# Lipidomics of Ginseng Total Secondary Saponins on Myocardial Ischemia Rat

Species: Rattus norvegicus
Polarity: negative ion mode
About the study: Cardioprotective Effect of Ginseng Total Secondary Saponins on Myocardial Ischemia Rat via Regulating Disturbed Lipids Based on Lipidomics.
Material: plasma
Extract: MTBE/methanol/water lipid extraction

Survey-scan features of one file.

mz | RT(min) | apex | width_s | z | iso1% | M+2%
737.558 | 13.10 | 3.8e3 | 11 | - | - | -
775.486 | 13.10 | 2.7e3 | 12 | - | - | -
846.562 | 13.12 | 5.6e3 | 12 | - | - | -
801.501 | 13.12 | 4.2e3 | 15 | 1 | 46 | -
742.500 | 13.12 | 3.8e3 | 15 | - | - | -
816.613 | 13.12 | 3.4e3 | 7 | 1 | 61 | -
786.519 | 13.12 | 2.7e3 | 12 | - | - | -
717.495 | 13.12 | 1.7e3 | 7 | - | - | -
747.479 | 13.12 | 1.2e3 | 9 | - | - | -
922.580 | 13.13 | 4.9e3 | 17 | - | - | -
852.578 | 13.13 | 3.5e3 | 22 | - | - | -
842.470 | 13.13 | 2.0e3 | 11 | - | - | -
843.707 | 13.13 | 1.8e3 | 10 | - | - | -
716.373 | 13.13 | 1.1e3 | 8 | - | - | -
885.631 | 13.15 | 6.6e3 | 5 | 1 | 59 | -
898.656 | 13.15 | 4.6e3 | 3 | - | - | -
835.643 | 13.15 | 2.8e3 | 5 | - | - | -
845.566 | 13.15 | 2.4e3 | 15 | - | - | -
936.632 | 13.15 | 2.3e3 | 7 | - | - | -
853.502 | 13.15 | 2.1e3 | 19 | - | - | -
716.458 | 13.15 | 1.2e3 | 9 | - | - | -
901.618 | 13.17 | 5.7e3 | 8 | - | - | -
783.639 | 13.17 | 4.7e3 | 7 | 1 | 65 | -
800.486 | 13.17 | 2.8e3 | 14 | - | - | -
421.835 | 13.17 | 2.4e3 | 5 | - | - | -
805.476 | 13.17 | 1.9e3 | 5 | - | - | -
747.463 | 13.17 | 1.0e3 | 10 | - | - | -
815.506 | 13.19 | 6.0e3 | 13 | - | - | -
804.561 | 13.19 | 2.9e3 | 21 | - | - | -
872.574 | 13.19 | 2.9e3 | 10 | - | - | -
923.583 | 13.19 | 2.7e3 | 14 | - | - | -
871.553 | 13.19 | 2.1e3 | 13 | - | - | -
760.498 | 13.19 | 2.0e3 | 11 | - | - | -
802.540 | 13.19 | 1.5e3 | 9 | - | - | -
792.533 | 13.21 | 3.0e3 | 12 | 1 | 57 | -
928.625 | 13.23 | 4.5e3 | 5 | - | - | -
894.548 | 13.23 | 2.5e3 | 10 | - | - | -
780.522 | 13.23 | 1.9e3 | 9 | - | - | -
950.676 | 13.24 | 2.3e3 | 12 | - | - | -
716.602 | 13.26 | 2.3e3 | 5 | - | - | -
858.851 | 13.28 | 3.8e3 | 6 | - | - | -
858.399 | 13.28 | 3.6e3 | 6 | 3 | 218 | -
863.686 | 13.28 | 2.9e3 | 5 | - | - | -
857.173 | 13.28 | 2.7e3 | 6 | 3 | 240 | -
858.127 | 13.28 | 2.6e3 | 9 | 3 | 149 | -
904.574 | 13.28 | 2.2e3 | 9 | - | - | -
857.188 | 13.28 | 2.1e3 | 10 | - | - | -
857.922 | 13.30 | 5.5e3 | 6 | 2 | 62 | -
870.671 | 13.30 | 5.1e3 | 8 | - | - | -
858.540 | 13.30 | 5.0e3 | 7 | 1 | 46 | -
857.386 | 13.30 | 4.9e3 | 8 | 2 | 121 | -
857.406 | 13.30 | 4.8e3 | 6 | 2 | 108 | -
857.951 | 13.30 | 4.6e3 | 5 | 2 | 67 | -
857.939 | 13.30 | 4.5e3 | 4 | 2 | 63 | -
857.988 | 13.30 | 4.5e3 | 5 | 2 | 96 | -
858.091 | 13.30 | 4.3e3 | 6 | 3 | 80 | -
857.975 | 13.30 | 4.2e3 | 6 | 2 | 71 | -
858.041 | 13.30 | 3.6e3 | 6 | 3 | 84 | -
858.105 | 13.30 | 3.5e3 | 7 | 3 | 99 | -
858.884 | 13.30 | 3.4e3 | 6 | - | - | -
858.053 | 13.30 | 3.4e3 | 8 | 3 | 114 | -
857.256 | 13.30 | 3.3e3 | 6 | 1 | 77 | -
857.397 | 13.30 | 3.3e3 | 7 | 2 | 159 | -
858.067 | 13.30 | 3.2e3 | 7 | 3 | 113 | -
858.364 | 13.30 | 3.0e3 | 8 | 2 | 105 | -
858.333 | 13.30 | 2.9e3 | 4 | 2 | 122 | -
858.248 | 13.30 | 2.8e3 | 5 | 3 | 246 | -
858.862 | 13.30 | 2.7e3 | 9 | - | - | -
858.221 | 13.30 | 2.7e3 | 7 | 3 | 214 | -
857.234 | 13.30 | 2.6e3 | 6 | - | - | -
857.202 | 13.30 | 2.6e3 | 6 | - | - | -
857.158 | 13.30 | 2.5e3 | 8 | 3 | 236 | -
857.219 | 13.30 | 2.2e3 | 7 | - | - | -
858.418 | 13.30 | 2.1e3 | 7 | 2 | 153 | -
678.501 | 13.30 | 1.9e3 | 7 | - | - | -
858.966 | 13.30 | 1.9e3 | 7 | - | - | -
857.014 | 13.30 | 1.9e3 | 7 | 3 | 161 | -
858.532 | 13.31 | 5.3e3 | 5 | 1 | 44 | -
858.789 | 13.31 | 5.3e3 | 7 | - | - | -
858.815 | 13.31 | 4.8e3 | 5 | - | - | -
857.361 | 13.31 | 4.1e3 | 4 | 2 | 157 | -
858.002 | 13.31 | 3.8e3 | 6 | 3 | 78 | -
857.344 | 13.31 | 3.7e3 | 7 | 1 | 80 | -
915.617 | 13.31 | 3.6e3 | 5 | - | - | -
858.018 | 13.31 | 3.5e3 | 6 | 3 | 85 | -
857.285 | 13.31 | 3.3e3 | 6 | 1 | 81 | -
858.273 | 13.31 | 3.1e3 | 6 | 3 | 236 | -
857.302 | 13.31 | 3.0e3 | 7 | 1 | 82 | -
951.676 | 13.31 | 2.9e3 | 7 | - | - | -
858.233 | 13.31 | 2.6e3 | 8 | 3 | 207 | -
859.483 | 13.31 | 2.2e3 | 7 | - | - | -
847.602 | 13.31 | 1.9e3 | 12 | - | - | -
925.609 | 13.31 | 1.7e3 | 7 | - | - | -
851.650 | 13.33 | 4.4e3 | 7 | - | - | -
857.966 | 13.33 | 3.7e3 | 8 | 2 | 105 | -
428.829 | 13.33 | 3.1e3 | 5 | 2 | 58 | -
859.513 | 13.33 | 3.1e3 | 6 | - | - | -
859.030 | 13.33 | 2.5e3 | 7 | - | - | -
926.640 | 13.33 | 2.5e3 | 13 | - | - | -
857.141 | 13.33 | 2.4e3 | 7 | - | - | -
856.995 | 13.33 | 2.1e3 | 5 | 3 | 215 | -
857.028 | 13.33 | 2.0e3 | 5 | 3 | 197 | -
856.940 | 13.33 | 1.9e3 | 7 | 3 | 147 | -
889.619 | 13.34 | 5.2e3 | 10 | - | - | -
762.519 | 13.34 | 4.2e3 | 32 | - | - | -
870.657 | 13.34 | 4.1e3 | 6 | - | - | -
857.098 | 13.34 | 2.1e3 | 9 | - | - | -
859.058 | 13.34 | 1.7e3 | 8 | 2 | 143 | -
664.589 | 13.36 | 7.7e3 | 5 | - | - | -
638.573 | 13.36 | 7.0e3 | 3 | - | - | -
1002.679 | 13.36 | 6.4e3 | 4 | - | - | -
680.576 | 13.38 | 7.1e3 | 5 | - | - | -
769.624 | 13.38 | 5.6e3 | 5 | - | - | -
942.658 | 13.38 | 4.9e3 | 11 | - | - | -
983.624 | 13.38 | 2.5e3 | 4 | - | - | -
924.671 | 13.40 | 6.3e3 | 4 | - | - | -
844.645 | 13.40 | 5.7e3 | 9 | - | - | -
713.442 | 13.40 | 1.8e3 | 34 | - | - | -
602.387 | 13.41 | 4.3e3 | 39 | - | - | -
871.664 | 13.41 | 4.0e3 | 11 | - | - | -
870.549 | 13.41 | 3.2e3 | 14 | - | - | -
774.484 | 13.41 | 2.6e3 | 6 | - | - | -
742.540 | 13.41 | 1.6e3 | 11 | - | - | -
716.569 | 13.41 | 1.5e3 | 9 | - | - | -
922.692 | 13.43 | 6.1e3 | 4 | - | - | -
927.682 | 13.43 | 5.4e3 | 5 | - | - | -
875.598 | 13.43 | 3.3e3 | 31 | - | - | -
719.533 | 13.43 | 2.4e3 | 6 | - | - | -
627.409 | 13.45 | 4.4e3 | 17 | - | - | -
898.580 | 13.45 | 3.1e3 | 15 | - | - | -
713.457 | 13.45 | 2.2e3 | 6 | - | - | -
713.499 | 13.45 | 9.8e2 | 11 | - | - | -
890.694 | 13.47 | 6.4e3 | 6 | 1 | 68 | -
888.683 | 13.47 | 4.8e3 | 6 | - | - | -
922.581 | 13.47 | 3.9e3 | 13 | - | - | -
845.396 | 13.47 | 2.4e3 | 4 | 2 | 103 | -
845.880 | 13.47 | 2.1e3 | 9 | - | - | -
740.474 | 13.47 | 1.7e3 | 11 | - | - | -
846.549 | 13.47 | 1.6e3 | 8 | - | - | -
846.019 | 13.47 | 1.5e3 | 8 | - | - | -
845.236 | 13.47 | 1.4e3 | 4 | 3 | 225 | -
846.503 | 13.47 | 1.2e3 | 5 | 3 | 119 | -
846.105 | 13.47 | 8.1e2 | 6 | - | - | -
846.716 | 13.49 | 4.0e3 | 6 | - | - | -
664.626 | 13.49 | 3.6e3 | 4 | - | - | -
435.846 | 13.49 | 3.4e3 | 8 | - | - | -
920.626 | 13.49 | 3.4e3 | 8 | - | - | -
456.832 | 13.49 | 3.1e3 | 5 | - | - | -
844.689 | 13.49 | 2.8e3 | 4 | - | - | -
846.751 | 13.49 | 2.5e3 | 5 | - | - | -
792.495 | 13.49 | 1.9e3 | 8 | - | - | -
845.382 | 13.49 | 1.8e3 | 4 | 2 | 116 | -
845.977 | 13.49 | 1.8e3 | 5 | - | - | -
845.956 | 13.49 | 1.5e3 | 5 | - | - | -
846.868 | 13.49 | 1.5e3 | 4 | - | - | -
846.939 | 13.49 | 1.5e3 | 8 | - | - | -
845.917 | 13.49 | 1.4e3 | 8 | - | - | -
845.182 | 13.49 | 1.4e3 | 5 | 3 | 221 | -
716.559 | 13.49 | 1.3e3 | 9 | - | - | -
846.840 | 13.49 | 1.3e3 | 5 | - | - | -
845.213 | 13.49 | 1.1e3 | 4 | - | - | -
684.616 | 13.50 | 5.6e3 | 6 | 1 | 43 | -
893.606 | 13.50 | 4.0e3 | 10 | 1 | 51 | 70
846.036 | 13.50 | 8.9e2 | 5 | - | - | -
845.079 | 13.50 | 7.8e2 | 4 | 3 | 193 | -
710.631 | 13.52 | 7.2e3 | 8 | - | - | -
638.610 | 13.52 | 3.1e3 | 6 | - | - | -
856.663 | 13.52 | 2.9e3 | 14 | - | - | -
950.675 | 13.52 | 2.7e3 | 17 | - | - | -
828.580 | 13.52 | 1.9e3 | 13 | 1 | 69 | -
872.647 | 13.52 | 1.6e3 | 8 | - | - | -
846.084 | 13.52 | 1.5e3 | 6 | - | - | -
790.584 | 13.52 | 1.4e3 | 5 | - | - | -
828.694 | 13.54 | 5.3e3 | 5 | - | - | -
942.687 | 13.54 | 3.1e3 | 4 | - | - | -
964.703 | 13.56 | 6.6e3 | 5 | 1 | 67 | -
796.669 | 13.56 | 5.1e3 | 4 | 1 | 46 | -
847.647 | 13.56 | 4.8e3 | 9 | - | - | -
833.649 | 13.56 | 4.5e3 | 5 | - | - | -
748.571 | 13.56 | 2.2e3 | 16 | - | - | -
852.498 | 13.56 | 2.0e3 | 14 | - | - | -
894.548 | 13.56 | 1.8e3 | 13 | - | - | -
871.550 | 13.56 | 1.7e3 | 9 | - | - | -
716.548 | 13.56 | 1.1e3 | 15 | - | - | -
888.670 | 13.58 | 6.5e3 | 7 | 1 | 70 | -
756.593 | 13.58 | 6.2e3 | 5 | - | - | -
593.356 | 13.58 | 3.5e3 | 9 | - | - | -
774.483 | 13.59 | 3.9e3 | 5 | - | - | -
862.650 | 13.59 | 3.6e3 | 6 | 1 | 40 | -
844.563 | 13.59 | 2.9e3 | 8 | - | - | -
847.695 | 13.61 | 7.5e3 | 4 | 1 | 56 | -
940.702 | 13.61 | 6.4e3 | 5 | - | - | -
758.608 | 13.61 | 6.0e3 | 4 | - | - | -
826.679 | 13.61 | 2.8e3 | 4 | - | - | -
953.695 | 13.63 | 6.1e3 | 5 | - | - | -
791.491 | 13.63 | 6.0e3 | 9 | - | - | -
920.650 | 13.63 | 5.9e3 | 5 | - | - | -
826.537 | 13.63 | 1.8e3 | 15 | - | - | -
903.717 | 13.65 | 4.9e3 | 7 | 1 | 60 | -
859.991 | 13.65 | 3.6e3 | 6 | 2 | 64 | -
